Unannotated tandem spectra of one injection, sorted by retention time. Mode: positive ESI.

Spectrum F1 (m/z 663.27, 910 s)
341.123 939
345.253 999
473.336 845
480.825 254
495.424 125
502.373 118
539.195 146
551.237 256
553.416 220
558.201 131
571.248 553
575.631 450
607.178 130
618.497 328
627.242 202
631.284 364
644.331 173
645.228 765

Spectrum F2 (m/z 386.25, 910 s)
177.118 218
182.945 343
207.112 239
222.257 210
243.138 210
275.063 482
297.228 242
299.236 339
305.216 247
309.118 391
315.159 256
341.194 280
344.380 367
345.152 563
350.281 278
368.177 999
369.227 732
376.976 418

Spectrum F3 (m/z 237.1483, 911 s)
99.935 36
120.038 37
132.048 83
135.001 32
135.980 110
159.115 109
160.000 999
176.002 28
178.043 230
180.908 71
182.112 83
192.154 28
193.226 32
195.044 40
196.232 32
209.183 63
220.158 494
226.061 28

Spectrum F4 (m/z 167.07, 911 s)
120.909 69
125.838 999
136.980 523
138.995 160
149.034 119

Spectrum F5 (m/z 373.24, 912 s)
129.103 151
169.132 206
171.093 127
185.086 149
196.963 194
201.102 157
211.094 176
225.108 164
229.025 260
238.922 159
253.274 264
263.104 353
281.217 999
299.238 799
354.286 153
355.099 969
363.334 619
363.839 242

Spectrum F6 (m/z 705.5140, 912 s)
342.978 63
347.063 67
354.173 30
508.069 36
631.954 29
652.201 172
670.449 176
674.230 39
678.026 25
688.232 999

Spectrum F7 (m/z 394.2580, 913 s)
263.050 39
281.155 104
299.138 304
316.231 509
317.160 42
348.988 31
358.261 111
376.185 999
377.094 27

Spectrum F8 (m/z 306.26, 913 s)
137.991 33
144.830 58
214.136 20
232.006 27
234.220 30
238.089 35
243.189 25
244.965 29
250.302 43
271.191 34
274.266 38
278.258 29
288.312 239
289.018 999
296.749 28

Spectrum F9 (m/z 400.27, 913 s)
157.205 311
227.019 369
253.243 236
273.095 242
295.195 228
303.148 216
305.145 282
311.227 317
319.192 726
329.318 242
337.095 311
347.174 342
355.017 796
358.657 354
364.379 895
364.900 394
382.087 999
382.940 895

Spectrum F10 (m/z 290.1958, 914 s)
135.079 38
148.980 76
167.044 999
189.956 46
197.068 54
205.144 46
216.994 107
219.116 71
229.007 105
231.093 72
233.145 72
245.206 162
246.049 107
255.159 401
262.989 124
271.149 48
273.127 840
273.932 102

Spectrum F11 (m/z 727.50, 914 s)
339.221 113
365.271 43
411.391 160
461.233 71
471.068 100
479.335 330
495.390 147
536.317 61
647.540 144
649.286 90
659.682 55
665.603 999
673.644 90
680.982 38
691.492 279
700.909 64
709.491 852
710.301 53

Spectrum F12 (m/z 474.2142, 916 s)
199.078 47
259.237 58
287.155 47
310.273 93
313.139 73
322.151 73
338.346 58
378.159 118
394.185 999
404.770 72
410.733 72
411.315 55
415.321 50
418.127 50
447.860 109
455.213 69
456.386 158
465.290 91

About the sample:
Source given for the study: sea water
Mass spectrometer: TSQ Vantage (Thermo Scientific)
Setting: coastal bay, surface water
Material: surface seawater
Method: reverse phase LC, TSQ Vantage SRM, ESI
Data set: MetaboLights MTBLS293 - GNPS Metabolites from surface seawater collected in Narragansett Bay
